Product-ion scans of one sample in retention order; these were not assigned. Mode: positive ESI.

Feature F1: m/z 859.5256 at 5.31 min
184.0768;5
313.2699;10
599.5008;100
599.5381;6
680.4465;5
694.3561;4
760.5491;4
797.4230;6
797.4614;8
797.4757;6
799.4992;24
799.5275;48
801.5700;7
801.5956;5

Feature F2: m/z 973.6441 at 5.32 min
184.0777;5
721.5550;5
723.5288;7
724.5244;3
726.5202;3
778.5233;4
778.5485;11
779.5330;55
876.4577;2
913.4716;8
973.6379;100

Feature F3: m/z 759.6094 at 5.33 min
184.0737;32
701.5579;100

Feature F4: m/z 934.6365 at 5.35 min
415.1743;9
471.2369;11
527.2995;18
563.2264;5
581.2363;11
583.3597;4
619.2903;6
637.3013;15
639.4233;5
675.3517;10
693.3625;21
731.4144;14
749.4249;33
787.4760;3
805.4868;12
843.5402;2
861.5481;4
899.6028;2
917.6105;1
934.6378;100

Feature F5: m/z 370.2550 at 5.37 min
118.9172;4
162.9467;43
180.9644;7
184.0727;10
222.0173;9
240.0159;4
240.0301;3
262.2512;20
264.2715;5
325.3318;3
361.2528;43
370.2599;100

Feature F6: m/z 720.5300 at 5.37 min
100.1116;3
184.0727;9
185.0656;1
185.0785;1
185.9373;1
262.2492;1
280.2549;1
280.2638;1
346.0048;1
461.7794;1
461.8037;1
500.4866;13
518.4873;4
518.5025;9
650.4390;1
654.4125;2
680.4276;4
690.9941;6
691.0244;1
718.2176;2
720.5359;100

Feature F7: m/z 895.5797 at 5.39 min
184.0715;20
701.5554;100
895.5851;22

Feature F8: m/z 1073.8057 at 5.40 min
540.4821;7
625.5074;6
664.4499;6
664.4843;6
723.5405;100
1073.8143;45

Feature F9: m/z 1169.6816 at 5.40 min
195.0336;12
253.0891;44
975.6609;100
1169.6741;11

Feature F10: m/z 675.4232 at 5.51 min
184.0722;20
673.2975;1
675.4170;100

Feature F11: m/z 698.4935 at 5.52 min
59.0633;1
119.0862;10
135.0827;1
217.0227;1
504.4413;3
509.4518;1
515.4667;7
519.3694;1
533.3242;1
639.4506;6
640.5295;1
653.3988;1
653.4344;22
653.4736;2
663.2371;1
698.4951;100

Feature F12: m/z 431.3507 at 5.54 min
116.9670;15
151.0779;9
164.1155;4
165.0559;5
165.0918;21
166.0956;16
167.0706;38
177.0931;5
189.0875;5
193.0886;7
195.0355;72
205.1278;4
207.1014;9
207.1310;4
237.0829;100
319.2776;6
413.3690;5

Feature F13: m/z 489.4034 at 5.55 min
59.0633;23
116.9667;2
133.0884;2
195.0287;4
195.0407;1
207.1056;2
237.0917;10
253.0824;2
295.1331;1
295.1611;2
413.3434;1
431.3531;11
489.4052;100

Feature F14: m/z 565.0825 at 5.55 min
195.0356;25
310.9945;4
329.0067;12
371.0538;100
565.0809;12

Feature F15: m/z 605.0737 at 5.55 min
217.0180;100
411.0466;89
527.3306;8
545.3475;56
563.3647;6
605.0693;16

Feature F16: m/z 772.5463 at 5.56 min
184.0735;14
529.4769;1
653.4581;2
711.5438;1
712.5392;16
713.5070;1
770.0762;1
772.5439;100

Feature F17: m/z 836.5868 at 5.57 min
184.0732;18
778.5353;100
836.5812;30

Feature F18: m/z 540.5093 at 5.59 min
59.0621;26
89.0582;6
133.0866;14
195.0377;13
221.1247;2
264.2634;6
264.2783;4
283.1844;21
327.1996;27
372.9600;4
464.4578;11
487.4515;8
523.4640;14
540.5031;100

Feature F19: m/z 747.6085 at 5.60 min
184.0726;82
689.5572;100
729.5946;6

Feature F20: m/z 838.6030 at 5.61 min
184.0734;11
780.5507;100
838.5989;24

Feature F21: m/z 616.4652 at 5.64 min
104.1068;3
195.0334;2
251.8561;1
495.3196;2
557.3882;27
616.4659;100

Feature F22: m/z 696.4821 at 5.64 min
119.0879;16
133.0651;9
411.3002;10
581.5302;5
581.5509;6
679.4496;100
696.4778;67

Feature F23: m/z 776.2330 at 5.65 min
146.9812;5
149.0462;3
184.0732;16
207.0290;3
223.0625;7
266.9922;6
281.0500;17
297.0887;10
341.0200;19
355.0693;50
359.0218;4
371.1041;43
389.1075;5
415.0496;3
429.0899;30
445.1167;26
503.1071;15
519.1398;5
571.4922;3
593.4541;55
717.4376;50
717.4710;8
730.5098;4
730.5421;4
730.5689;4
741.1854;15
741.2260;7
776.2320;100

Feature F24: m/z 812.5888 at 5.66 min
184.0725;16
754.5344;100
812.5938;20

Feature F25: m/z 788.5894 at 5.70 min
184.0730;17
730.5337;100
788.5886;26

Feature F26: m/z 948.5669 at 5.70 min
184.0724;8
753.5342;6
754.5325;100
802.5020;5
888.4901;5
948.5630;21

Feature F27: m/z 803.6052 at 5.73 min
146.9822;7
184.0738;58
195.0348;8
219.1748;29
220.1790;24
221.1778;6
253.0885;24
609.3816;32
619.4467;5
619.4685;15
620.4724;99
743.4505;8
744.4683;100
786.5363;8

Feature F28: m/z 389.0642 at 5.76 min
116.9687;31
134.9786;4
195.0362;100
371.0542;20
389.0647;7

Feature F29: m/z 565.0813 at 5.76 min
116.9678;5
195.0354;32
310.9969;7
329.0064;13
353.0438;5
371.0535;100
565.0842;10

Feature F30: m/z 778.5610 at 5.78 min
146.9817;10
184.0733;7
573.4854;19
595.4652;87
719.4578;100

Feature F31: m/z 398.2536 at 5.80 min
86.1005;5
97.0984;7
110.1057;6
149.0227;13
150.0282;7
151.0281;9
195.0373;10
293.1732;20
294.1708;18
314.9973;10
319.1920;100
320.1906;32
320.2044;46
337.1909;7
337.2155;10
337.2272;7
338.9516;10
338.9828;10
381.2932;24
398.2516;23

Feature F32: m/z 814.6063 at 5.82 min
184.0739;15
755.4581;4
756.5521;100

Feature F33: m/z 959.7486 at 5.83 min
535.3294;4
647.4382;83
725.5640;12
726.5553;5
765.5565;12
779.5527;4
780.5635;14
830.5809;6
838.6008;5
852.5397;4
877.0091;4
896.6699;4
899.4812;16
899.5125;32
899.5517;7
913.5090;4
925.5240;5
942.6644;4
942.7083;16
942.7419;29
959.7498;100

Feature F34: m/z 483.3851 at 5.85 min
117.0378;41
135.0512;3
143.0874;5
199.1086;3
283.1884;5
409.3415;6
483.3903;100

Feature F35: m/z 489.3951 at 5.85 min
131.0902;11
137.0956;10
149.0975;10
165.0870;13
177.0924;27
191.1428;11
201.1590;7
205.1328;6
219.1323;4
233.1584;12
237.0822;3
411.3571;11
429.3564;31
429.3701;16
429.3886;23
480.7969;3
489.3900;100

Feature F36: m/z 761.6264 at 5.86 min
184.0734;30
703.5714;100
761.6199;12

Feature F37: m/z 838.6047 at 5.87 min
184.0736;14
780.5497;100
838.6055;14

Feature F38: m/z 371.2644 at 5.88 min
104.1100;2
118.9209;11
136.9360;12
162.9460;44
184.0701;5
195.0411;5
222.0133;4
222.0225;9
240.0262;10
264.2691;32
268.2700;5
294.2104;8
354.3792;5
362.2642;44
362.2953;16
371.2663;100

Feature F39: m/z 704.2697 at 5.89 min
125.0002;7
184.0738;100
185.0763;35
686.5652;11
702.3209;7

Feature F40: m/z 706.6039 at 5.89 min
184.0738;100
185.0765;45
186.0784;36
187.0803;5
688.5709;5

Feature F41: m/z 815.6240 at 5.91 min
184.0740;15
756.5524;7
757.5552;100

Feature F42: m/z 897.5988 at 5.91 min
184.0740;21
703.5727;100
897.5986;18

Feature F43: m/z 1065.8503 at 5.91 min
184.0724;23
666.4883;17
703.5703;100
704.5648;8
725.5464;69
725.7013;4
726.5874;4
1065.8446;31

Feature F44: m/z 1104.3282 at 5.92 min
184.0736;15
542.4750;4
542.4991;6
666.4786;14
666.5264;5
703.5816;87
725.5568;100
726.5717;10
802.5320;25
1100.7729;4
1104.3359;48

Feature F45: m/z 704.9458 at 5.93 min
125.0009;7
184.0744;100
185.0771;36
686.5658;8
702.3181;5

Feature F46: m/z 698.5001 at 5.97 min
119.0853;18
135.0782;4
264.2691;11
267.2669;19
413.3244;63
518.4901;19
529.3875;30
536.5035;8
547.3989;95
681.4669;100
698.5009;68

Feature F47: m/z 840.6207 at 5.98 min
184.0736;13
782.5659;100
840.6199;14

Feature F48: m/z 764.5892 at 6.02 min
184.0736;19
623.4985;12
706.5346;100

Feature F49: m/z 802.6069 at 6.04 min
184.0738;15
619.4644;7
743.4566;8
744.5500;100

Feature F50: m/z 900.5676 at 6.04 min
184.0735;12
706.5352;100
900.5594;34

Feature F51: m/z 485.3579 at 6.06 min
175.0728;3
219.0630;4
226.2164;2
439.3583;2
441.3698;10
467.3455;28
468.4424;2
485.3626;100

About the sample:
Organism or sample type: Homo sapiens
Sample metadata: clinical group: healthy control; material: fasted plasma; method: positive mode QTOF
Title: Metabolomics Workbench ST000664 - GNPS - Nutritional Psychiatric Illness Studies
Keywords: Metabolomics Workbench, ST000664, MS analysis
